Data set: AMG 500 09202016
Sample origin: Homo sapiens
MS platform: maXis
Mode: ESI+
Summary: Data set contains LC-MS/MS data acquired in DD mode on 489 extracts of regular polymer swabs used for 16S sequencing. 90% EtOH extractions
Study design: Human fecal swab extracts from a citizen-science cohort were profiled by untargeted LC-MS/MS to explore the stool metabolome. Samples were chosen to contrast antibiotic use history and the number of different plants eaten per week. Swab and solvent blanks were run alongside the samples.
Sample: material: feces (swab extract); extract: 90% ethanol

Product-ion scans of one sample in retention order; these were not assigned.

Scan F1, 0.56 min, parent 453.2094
(386.1732,1%)
(393.2087,2%)
(394.2055,1%)
(447.1810,1%)
(451.1089,1%)
(451.2118,15%)
(453.2088,100%)

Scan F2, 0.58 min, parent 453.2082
(393.2083,1%)
(409.1746,1%)
(451.1251,1%)
(451.2120,14%)
(453.2082,100%)

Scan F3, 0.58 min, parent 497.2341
(166.0869,1%)
(437.2375,3%)
(438.2422,1%)
(495.2401,12%)
(497.2342,100%)

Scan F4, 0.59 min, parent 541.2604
(133.0876,1%)
(166.9911,1%)
(227.0969,1%)
(419.2380,1%)
(459.2781,1%)
(481.2552,1%)
(539.1847,2%)
(539.2645,11%)
(541.2607,100%)

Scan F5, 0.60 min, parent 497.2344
(120.0780,1%)
(329.2120,1%)
(437.2317,2%)
(495.2419,15%)
(497.2348,100%)

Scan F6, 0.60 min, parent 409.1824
(120.0765,2%)
(229.0979,1%)
(339.2244,2%)
(349.1797,3%)
(407.1866,30%)
(409.1815,100%)

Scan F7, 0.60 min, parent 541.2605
(130.0689,1%)
(159.0883,1%)
(170.9698,1%)
(218.1181,1%)
(225.0409,1%)
(300.0071,1%)
(481.2610,4%)
(539.1641,1%)
(539.2665,11%)
(541.2614,100%)

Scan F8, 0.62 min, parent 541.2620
(85.0327,1%)
(146.0496,1%)
(219.0183,1%)
(232.0912,1%)
(312.1845,1%)
(317.0766,1%)
(481.2609,2%)
(539.1803,1%)
(539.2678,13%)
(541.2609,100%)

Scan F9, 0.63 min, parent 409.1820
(120.0800,4%)
(339.2267,2%)
(349.1819,5%)
(350.1887,2%)
(407.1168,1%)
(407.1865,25%)
(409.1815,100%)

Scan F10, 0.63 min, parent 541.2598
(152.0581,1%)
(217.1061,1%)
(281.1568,1%)
(312.8481,1%)
(480.7624,1%)
(481.2617,4%)
(482.2579,1%)
(539.1661,1%)
(539.2668,13%)
(541.2599,100%)

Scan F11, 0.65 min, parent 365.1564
(305.1568,6%)
(363.1073,3%)
(363.1611,73%)
(365.1572,100%)

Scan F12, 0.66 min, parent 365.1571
(89.0566,2%)
(305.1553,7%)
(363.1609,52%)
(365.1574,100%)

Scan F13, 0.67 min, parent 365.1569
(305.1552,5%)
(363.1632,68%)
(365.1589,100%)

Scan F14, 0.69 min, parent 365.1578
(271.0089,3%)
(305.1631,9%)
(363.1625,66%)
(365.1564,100%)

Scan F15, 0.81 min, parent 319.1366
(80.0534,7%)
(89.0578,8%)
(129.9117,5%)
(133.0835,11%)
(175.0889,6%)
(177.1110,7%)
(197.0411,5%)
(201.1214,6%)
(261.1284,5%)
(319.1384,100%)

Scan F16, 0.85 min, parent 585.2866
(163.0290,2%)
(203.1395,2%)
(232.0901,2%)
(315.1671,2%)
(437.2410,2%)
(525.2838,4%)
(539.9441,2%)
(583.2006,2%)
(583.2931,24%)
(585.2891,100%)

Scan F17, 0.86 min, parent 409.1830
(339.2201,3%)
(349.1837,3%)
(407.1888,42%)
(409.1836,100%)

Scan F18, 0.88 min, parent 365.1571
(80.0549,6%)
(120.0602,6%)
(131.0826,6%)
(177.0114,6%)
(179.0114,7%)
(201.0172,8%)
(305.1558,16%)
(363.0749,8%)
(363.1638,100%)
(365.1580,87%)

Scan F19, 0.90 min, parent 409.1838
(120.0755,7%)
(203.0901,5%)
(277.0994,6%)
(339.2205,9%)
(349.0483,9%)
(349.1852,10%)
(359.2451,6%)
(365.1537,6%)
(407.1874,98%)
(409.1843,100%)

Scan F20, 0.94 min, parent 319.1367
(86.0940,22%)
(110.0720,11%)
(124.0366,10%)
(141.0976,13%)
(163.0323,12%)
(188.1528,10%)
(201.1240,33%)
(228.1434,13%)
(301.2033,9%)
(319.1368,100%)

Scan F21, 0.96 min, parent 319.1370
(86.0974,16%)
(88.0429,11%)
(110.0705,24%)
(115.0519,11%)
(188.0665,12%)
(201.1190,23%)
(205.0834,15%)
(317.0948,12%)
(317.2222,16%)
(319.1396,100%)

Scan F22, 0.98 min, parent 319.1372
(75.0524,24%)
(110.0725,57%)
(158.0909,24%)
(173.1368,19%)
(193.0484,17%)
(201.1246,26%)
(250.1048,17%)
(310.3128,26%)
(317.2192,17%)
(319.1349,100%)

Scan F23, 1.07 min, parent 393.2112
(87.0437,4%)
(195.0086,4%)
(209.1245,5%)
(346.0832,4%)
(347.1887,11%)
(365.2093,6%)
(371.1878,4%)
(373.1974,4%)
(387.8566,4%)
(393.2107,100%)

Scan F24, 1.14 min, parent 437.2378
(149.9607,8%)
(193.0043,8%)
(209.9931,7%)
(239.0109,9%)
(269.3391,9%)
(307.1377,11%)
(323.0172,7%)
(345.0584,7%)
(365.1210,7%)
(437.2398,100%)

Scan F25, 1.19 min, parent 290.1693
(86.0967,100%)
(132.0893,40%)
(145.8956,41%)
(151.9778,48%)
(159.0777,55%)
(170.0548,43%)
(195.1172,40%)
(204.0147,39%)
(207.0510,50%)
(261.0044,64%)

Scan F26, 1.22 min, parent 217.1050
(99.0491,12%)
(102.0571,11%)
(103.0543,14%)
(114.0537,11%)
(121.0627,7%)
(138.0426,6%)
(160.9148,9%)
(172.0603,8%)
(176.9877,11%)
(217.1028,100%)

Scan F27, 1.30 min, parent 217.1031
(97.0177,9%)
(121.0976,11%)
(127.0502,8%)
(144.0849,15%)
(151.9396,7%)
(179.0669,8%)
(194.9836,8%)
(197.1208,9%)
(204.1359,8%)
(217.1038,100%)

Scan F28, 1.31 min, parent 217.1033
(87.0988,12%)
(95.0460,12%)
(130.1065,12%)
(144.0835,16%)
(152.9332,12%)
(159.1159,25%)
(179.1214,16%)
(199.1531,14%)
(202.1388,17%)
(217.1031,100%)

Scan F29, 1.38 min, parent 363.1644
(115.0764,18%)
(127.0855,17%)
(137.0440,19%)
(152.0386,22%)
(167.0883,24%)
(302.1380,32%)
(306.1587,27%)
(335.2037,27%)
(337.2020,39%)
(363.1629,100%)

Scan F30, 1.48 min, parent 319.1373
(84.0428,12%)
(162.0368,13%)
(163.1484,14%)
(171.1402,21%)
(189.0711,11%)
(201.1209,30%)
(236.1020,13%)
(255.0261,11%)
(255.2368,11%)
(319.1368,100%)

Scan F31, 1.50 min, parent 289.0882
(86.0937,6%)
(116.9622,4%)
(171.1096,4%)
(212.9823,4%)
(227.2004,4%)
(239.0210,4%)
(244.1836,4%)
(246.9071,4%)
(284.9162,5%)
(289.0889,100%)

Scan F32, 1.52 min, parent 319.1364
(87.1029,10%)
(168.0385,15%)
(190.1278,11%)
(219.0774,10%)
(232.0630,12%)
(272.1690,11%)
(303.9921,12%)
(306.9033,11%)
(317.1171,13%)
(319.1346,100%)

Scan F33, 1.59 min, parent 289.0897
(88.0436,12%)
(108.0813,12%)
(130.0695,13%)
(142.9826,15%)
(203.0185,13%)
(213.1276,13%)
(222.0146,15%)
(224.0073,15%)
(246.9039,13%)
(289.0918,100%)

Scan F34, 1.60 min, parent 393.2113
(149.0270,3%)
(203.0541,2%)
(224.0879,2%)
(266.0216,1%)
(329.1784,2%)
(347.1870,5%)
(348.1866,2%)
(365.1964,2%)
(391.1924,3%)
(393.2081,100%)

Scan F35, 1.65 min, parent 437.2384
(147.0650,5%)
(157.0800,6%)
(174.9666,6%)
(210.0187,6%)
(327.1616,6%)
(329.1082,5%)
(335.1550,11%)
(341.1356,5%)
(377.2710,6%)
(437.2361,100%)

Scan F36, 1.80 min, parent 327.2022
(89.0598,34%)
(95.0836,31%)
(133.0859,30%)
(134.0901,29%)
(167.0238,20%)
(213.0593,19%)
(267.2714,42%)
(283.1821,25%)
(285.2792,100%)
(303.2976,21%)

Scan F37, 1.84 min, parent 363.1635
(158.1214,17%)
(183.0278,17%)
(200.9616,18%)
(231.0976,28%)
(300.1355,17%)
(305.1610,28%)
(306.1564,19%)
(320.0188,17%)
(352.9724,18%)
(363.1651,100%)

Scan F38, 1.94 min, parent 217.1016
(96.0895,10%)
(107.0452,12%)
(109.0993,15%)
(144.0816,88%)
(145.0824,10%)
(172.0750,24%)
(198.1946,10%)
(207.0580,9%)
(213.0689,9%)
(217.1030,100%)

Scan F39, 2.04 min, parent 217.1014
(110.0566,11%)
(115.0565,13%)
(118.0606,13%)
(135.9510,12%)
(143.9113,12%)
(144.0811,80%)
(176.9928,11%)
(188.1253,17%)
(192.9630,14%)
(217.1024,100%)

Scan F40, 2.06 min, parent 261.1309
(102.0540,14%)
(122.0860,15%)
(132.0970,15%)
(147.1111,16%)
(195.8607,18%)
(205.0287,18%)
(228.9768,16%)
(255.9262,14%)
(259.1180,19%)
(261.1334,100%)

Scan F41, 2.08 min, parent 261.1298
(144.0817,13%)
(147.0617,12%)
(165.9615,18%)
(174.1247,11%)
(214.0885,13%)
(242.0496,15%)
(243.1294,18%)
(243.1721,34%)
(259.1147,23%)
(261.1310,100%)

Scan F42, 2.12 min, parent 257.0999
(74.9757,8%)
(125.0042,9%)
(138.9825,22%)
(171.0621,8%)
(194.0269,7%)
(203.0075,8%)
(233.0058,15%)
(239.1505,14%)
(251.0236,9%)
(257.0966,100%)

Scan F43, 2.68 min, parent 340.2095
(80.0536,23%)
(87.0427,9%)
(89.0586,100%)
(102.0668,28%)
(124.0803,20%)
(133.0854,81%)
(134.0887,7%)
(146.0933,8%)
(155.0996,9%)
(177.1104,17%)

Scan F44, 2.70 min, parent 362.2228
(80.0533,27%)
(87.0430,7%)
(89.0585,100%)
(90.0616,5%)
(102.0671,24%)
(124.0804,25%)
(133.0854,87%)
(146.0938,10%)
(155.0991,12%)
(177.1115,24%)

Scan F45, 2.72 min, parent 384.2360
(80.0534,21%)
(87.0430,10%)
(89.0586,100%)
(102.0668,29%)
(111.0727,6%)
(124.0802,25%)
(133.0850,85%)
(146.0935,9%)
(155.0996,15%)
(177.1117,30%)

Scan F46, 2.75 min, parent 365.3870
(156.1788,74%)
(157.1819,7%)
(183.1967,100%)
(184.1999,12%)

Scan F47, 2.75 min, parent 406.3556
(80.0742,19%)
(87.0656,8%)
(89.0823,95%)
(102.0941,27%)
(111.1030,10%)
(124.1131,29%)
(133.1205,100%)
(146.1310,12%)
(155.1403,12%)
(177.1577,29%)

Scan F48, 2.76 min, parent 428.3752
(80.0749,20%)
(87.0653,11%)
(89.0820,100%)
(102.0937,22%)
(111.1024,7%)
(124.1120,17%)
(133.1205,85%)
(146.1319,8%)
(155.1390,14%)
(177.1590,28%)

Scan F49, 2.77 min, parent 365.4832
(85.1084,55%)
(89.1056,36%)
(100.1289,74%)
(107.1256,31%)
(117.1488,52%)
(133.1554,100%)
(137.1671,45%)
(173.1691,34%)
(194.1746,36%)
(363.3582,74%)

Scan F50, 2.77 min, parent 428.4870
(80.0954,16%)
(87.0885,17%)
(89.1055,100%)
(102.1198,22%)
(124.1456,17%)
(133.1554,65%)
(146.1699,11%)
(155.1804,12%)
(164.1940,5%)
(177.2054,31%)

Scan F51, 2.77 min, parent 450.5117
(80.0965,16%)
(87.0884,12%)
(89.1055,100%)
(102.1211,17%)
(124.1459,24%)
(131.1383,5%)
(133.1548,65%)
(146.1701,8%)
(155.1810,14%)
(177.2050,32%)

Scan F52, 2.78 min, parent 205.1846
(86.1191,3%)
(87.0648,3%)
(100.9847,11%)
(105.0697,4%)
(127.0697,3%)
(178.1635,24%)
(187.0065,3%)
(188.1179,4%)
(196.1810,5%)
(205.1850,100%)

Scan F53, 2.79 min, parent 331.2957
(80.0742,2%)
(86.1212,1%)
(89.0826,5%)
(133.1189,4%)
(146.1299,2%)
(283.2473,2%)
(295.1722,1%)
(329.2437,2%)
(329.2769,15%)
(331.2952,100%)

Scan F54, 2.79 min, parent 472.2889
(80.0537,14%)
(87.0426,18%)
(89.0586,100%)
(102.0671,16%)
(124.0795,17%)
(131.0710,5%)
(133.0851,73%)
(146.0933,10%)
(155.0991,15%)
(177.1119,33%)

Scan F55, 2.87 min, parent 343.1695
(88.0488,9%)
(93.0691,15%)
(133.0836,11%)
(137.0604,18%)
(160.0983,10%)
(194.0896,12%)
(194.9442,10%)
(283.0298,11%)
(341.1969,14%)
(343.1678,100%)

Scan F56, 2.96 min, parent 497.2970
(89.0588,19%)
(133.0852,28%)
(215.1276,100%)
(216.1309,11%)
(259.1533,17%)
(303.1792,17%)
(347.2081,19%)
(414.3381,13%)
(479.2870,12%)
(494.2929,9%)

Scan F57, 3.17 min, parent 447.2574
(128.0702,5%)
(149.0228,3%)
(193.0493,3%)
(237.0768,5%)
(385.0920,4%)
(428.3170,39%)
(429.3201,10%)
(430.3294,10%)
(431.3329,3%)
(447.2567,100%)

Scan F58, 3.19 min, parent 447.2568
(128.0697,5%)
(149.0233,6%)
(193.0488,11%)
(237.0753,9%)
(385.0920,9%)
(428.3162,46%)
(429.1188,6%)
(429.3169,10%)
(430.3317,6%)
(447.2563,100%)

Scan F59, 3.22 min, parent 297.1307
(95.0858,17%)
(119.0819,2%)
(155.1084,4%)
(175.1135,2%)
(215.1257,2%)
(235.1292,7%)
(236.1335,2%)
(237.1100,18%)
(295.1527,21%)
(297.1311,100%)

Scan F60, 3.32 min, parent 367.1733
(89.0597,6%)
(143.1053,9%)
(147.1144,5%)
(165.1308,6%)
(225.1461,5%)
(247.1311,10%)
(307.1492,34%)
(308.1527,19%)
(365.1577,7%)
(367.1716,100%)

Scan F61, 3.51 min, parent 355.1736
(92.0552,8%)
(93.0682,7%)
(107.0867,7%)
(131.0852,7%)
(148.0575,8%)
(157.0850,10%)
(221.0821,8%)
(295.1487,10%)
(353.1676,9%)
(355.1731,100%)

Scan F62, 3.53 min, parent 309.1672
(83.0086,19%)
(95.0853,38%)
(125.0966,29%)
(126.0927,17%)
(166.0689,19%)
(249.1472,44%)
(250.1508,22%)
(263.1060,16%)
(307.1672,23%)
(309.1691,100%)

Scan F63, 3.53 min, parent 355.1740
(91.0516,37%)
(156.1367,33%)
(159.1186,25%)
(179.0657,27%)
(204.1264,18%)
(208.0886,17%)
(237.1502,19%)
(347.7144,19%)
(353.1609,34%)
(355.1744,100%)

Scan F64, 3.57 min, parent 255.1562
(95.0832,5%)
(107.0887,3%)
(137.0542,3%)
(195.0990,3%)
(231.1152,5%)
(234.9988,3%)
(240.1180,18%)
(249.1288,11%)
(250.1286,3%)
(255.1559,100%)

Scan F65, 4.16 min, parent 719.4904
(89.0597,6%)
(121.0991,7%)
(215.1779,6%)
(247.1695,8%)
(337.2513,12%)
(355.2643,33%)
(356.2687,8%)
(357.2784,100%)
(358.2819,21%)
(373.2757,25%)

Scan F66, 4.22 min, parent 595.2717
(89.0590,13%)
(131.0821,6%)
(177.1146,9%)
(269.2136,14%)
(275.1983,6%)
(355.1902,9%)
(415.2117,8%)
(475.2238,8%)
(476.2257,6%)
(595.2755,100%)

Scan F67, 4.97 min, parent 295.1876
(83.0089,16%)
(89.0592,10%)
(123.1142,13%)
(142.9826,11%)
(193.1029,9%)
(235.1720,28%)
(250.2260,10%)
(271.2126,13%)
(293.2002,13%)
(295.1842,100%)

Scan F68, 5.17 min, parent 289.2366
(85.1000,7%)
(95.0830,7%)
(109.1041,5%)
(111.1165,5%)
(123.1145,5%)
(178.0633,6%)
(180.0795,33%)
(181.0876,6%)
(227.1998,100%)
(228.2042,11%)

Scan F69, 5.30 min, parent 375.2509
(95.0834,2%)
(109.0996,3%)
(123.1181,2%)
(147.1184,2%)
(179.1801,3%)
(227.2009,11%)
(321.2560,2%)
(339.2664,2%)
(357.2795,2%)
(375.2510,100%)

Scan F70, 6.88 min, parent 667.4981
(89.0585,10%)
(133.0846,8%)
(177.1115,4%)
(283.2631,7%)
(297.2778,100%)
(298.2819,21%)
(665.4216,22%)

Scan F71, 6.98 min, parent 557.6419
(81.1036,2%)
(89.0971,3%)
(95.1258,4%)
(109.1476,2%)
(123.1662,1%)
(133.1417,3%)
(135.1738,1%)
(189.2442,1%)
(287.2721,1%)
(557.6411,100%)

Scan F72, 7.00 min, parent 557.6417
(87.0808,4%)
(89.0965,6%)
(95.1269,8%)
(107.1311,3%)
(109.1467,4%)
(121.1533,4%)
(133.1441,3%)
(135.1747,3%)
(177.1846,3%)
(557.6417,100%)

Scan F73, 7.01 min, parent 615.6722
(81.1027,1%)
(107.1285,1%)
(119.1349,1%)
(121.1550,1%)
(133.1432,1%)
(133.1567,1%)
(149.1961,1%)
(569.6496,2%)
(613.6895,10%)
(615.6711,100%)

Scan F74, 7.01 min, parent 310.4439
(81.1029,100%)
(93.1099,85%)
(97.1029,52%)
(107.1309,74%)
(109.1492,43%)
(114.1397,86%)
(121.1552,46%)
(128.1633,88%)
(135.1738,42%)
(149.1932,51%)

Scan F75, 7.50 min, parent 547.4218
(171.1381,100%)
(172.1397,5%)
(199.1687,5%)
(227.2007,91%)
(228.2031,10%)
(311.2939,19%)

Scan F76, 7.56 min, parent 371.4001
(83.0663,10%)
(101.0819,42%)
(111.0684,31%)
(129.0829,100%)
(130.0866,8%)
(147.0979,47%)
(148.1010,5%)

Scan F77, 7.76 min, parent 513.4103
(511.3583,53%)
(513.4109,100%)

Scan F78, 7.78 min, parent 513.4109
(142.0250,3%)
(511.3593,41%)
(513.4121,100%)

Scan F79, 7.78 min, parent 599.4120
(227.1997,16%)
(228.2029,4%)
(311.2969,3%)
(312.2991,2%)
(418.3720,1%)
(509.3805,5%)
(511.4004,1%)
(596.4176,1%)
(597.4319,3%)
(599.4118,100%)

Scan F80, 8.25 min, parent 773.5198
(171.1377,33%)
(199.1673,5%)
(227.2008,42%)
(228.2038,2%)
(283.2630,36%)
(311.2938,3%)
(771.5178,5%)
(773.5192,100%)

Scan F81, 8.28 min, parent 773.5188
(171.1378,15%)
(199.1684,3%)
(227.2004,55%)
(228.2040,3%)
(255.2328,7%)
(283.2634,14%)
(311.2939,4%)
(771.5215,9%)
(773.5174,100%)

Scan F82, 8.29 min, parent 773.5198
(171.1367,6%)
(199.1691,7%)
(227.1999,76%)
(228.2032,5%)
(255.2313,11%)
(311.2939,7%)
(769.5840,5%)
(770.5879,4%)
(771.5280,13%)
(773.5212,100%)

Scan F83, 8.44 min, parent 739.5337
(171.1401,4%)
(227.2007,16%)
(228.2026,5%)
(283.2626,2%)
(309.2774,2%)
(310.2832,2%)
(367.3575,7%)
(736.5915,3%)
(737.5961,2%)
(739.5340,100%)

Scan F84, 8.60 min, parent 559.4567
(171.1374,55%)
(172.1409,5%)
(199.1696,11%)
(227.2005,100%)
(228.2021,10%)
(255.2366,13%)
(283.2634,61%)
(284.2659,14%)

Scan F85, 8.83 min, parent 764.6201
(171.1369,17%)
(199.1691,28%)
(227.2002,100%)
(228.2039,14%)
(255.2316,93%)
(256.2338,14%)
(283.2634,14%)
(309.2797,15%)
(311.2944,20%)
(764.6245,50%)

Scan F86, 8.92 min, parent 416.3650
(123.0793,9%)
(150.0668,15%)
(151.0750,94%)
(152.0781,9%)
(177.0919,6%)
(191.1067,15%)
(205.1206,6%)
(414.3893,4%)
(416.3652,100%)

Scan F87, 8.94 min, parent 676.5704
(171.1382,29%)
(199.1686,11%)
(227.2003,98%)
(228.2039,14%)
(255.2318,100%)
(256.2375,15%)
(283.2624,7%)
(311.2948,31%)
(312.2984,9%)
(676.5739,57%)

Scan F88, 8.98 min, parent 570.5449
(266.2865,14%)
(284.2953,36%)
(298.3116,10%)
(534.5229,20%)
(550.5200,12%)
(552.5341,100%)
(553.5322,25%)
(567.4584,19%)
(568.4600,12%)
(570.5465,91%)

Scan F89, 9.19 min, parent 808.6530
(227.2010,96%)
(228.2036,15%)
(255.2319,60%)
(256.2360,9%)
(283.2636,100%)
(284.2670,19%)
(808.6522,64%)

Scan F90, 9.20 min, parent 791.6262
(199.1686,5%)
(227.2006,100%)
(228.2042,14%)
(255.2320,47%)
(256.2350,8%)
(283.2635,96%)
(284.2669,18%)
(311.2935,4%)

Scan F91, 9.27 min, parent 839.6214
(227.1998,13%)
(228.2033,4%)
(255.2331,4%)
(283.2629,9%)
(309.2762,6%)
(310.2836,4%)
(835.6651,2%)
(836.6821,18%)
(837.6825,14%)
(839.6207,100%)

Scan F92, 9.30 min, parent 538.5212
(252.2688,10%)
(264.2686,100%)
(265.2711,17%)
(282.2799,13%)
(502.4970,8%)
(520.5116,37%)
(521.5110,6%)

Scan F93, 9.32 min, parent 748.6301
(199.1711,3%)
(227.2006,39%)
(228.2024,4%)
(255.2314,27%)
(256.2357,4%)
(283.2636,31%)
(284.2672,5%)
(309.2790,2%)
(311.2964,5%)
(748.6315,100%)

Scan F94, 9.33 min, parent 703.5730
(199.1703,5%)
(227.2004,100%)
(228.2028,11%)
(255.2319,57%)
(256.2353,8%)
(283.2633,96%)
(284.2676,19%)
(311.2948,5%)

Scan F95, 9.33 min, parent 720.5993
(199.1684,5%)
(227.2007,94%)
(228.2051,13%)
(255.2327,51%)
(256.2361,7%)
(283.2636,100%)
(284.2675,20%)
(311.2971,6%)
(720.5960,37%)

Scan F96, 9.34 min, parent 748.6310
(227.1995,80%)
(228.2052,9%)
(255.2324,28%)
(283.2631,43%)
(284.2650,8%)
(309.2784,35%)
(310.2781,10%)
(311.2911,5%)
(746.6168,17%)
(748.6307,100%)

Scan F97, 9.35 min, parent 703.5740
(199.1683,13%)
(227.2005,100%)
(228.2039,9%)
(255.2325,52%)
(256.2355,6%)
(283.2628,92%)
(284.2655,24%)
(311.2961,17%)
(312.2982,5%)

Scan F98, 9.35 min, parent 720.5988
(165.1685,4%)
(199.1705,15%)
(227.2000,100%)
(228.2029,14%)
(255.2313,35%)
(283.2631,70%)
(284.2634,8%)
(311.2969,14%)
(416.3168,8%)
(720.5988,28%)

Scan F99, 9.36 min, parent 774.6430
(89.0576,6%)
(227.2011,53%)
(309.2785,50%)
(310.2839,15%)
(311.2926,24%)
(770.5223,7%)
(770.5831,95%)
(771.5884,77%)
(772.6011,15%)
(774.6455,100%)

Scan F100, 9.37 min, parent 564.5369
(262.2527,100%)
(263.2542,11%)
(264.2682,92%)
(265.2544,16%)
(280.2585,13%)
(282.2796,30%)
(310.3150,13%)
(528.5116,23%)
(546.5197,79%)
(561.3224,13%)
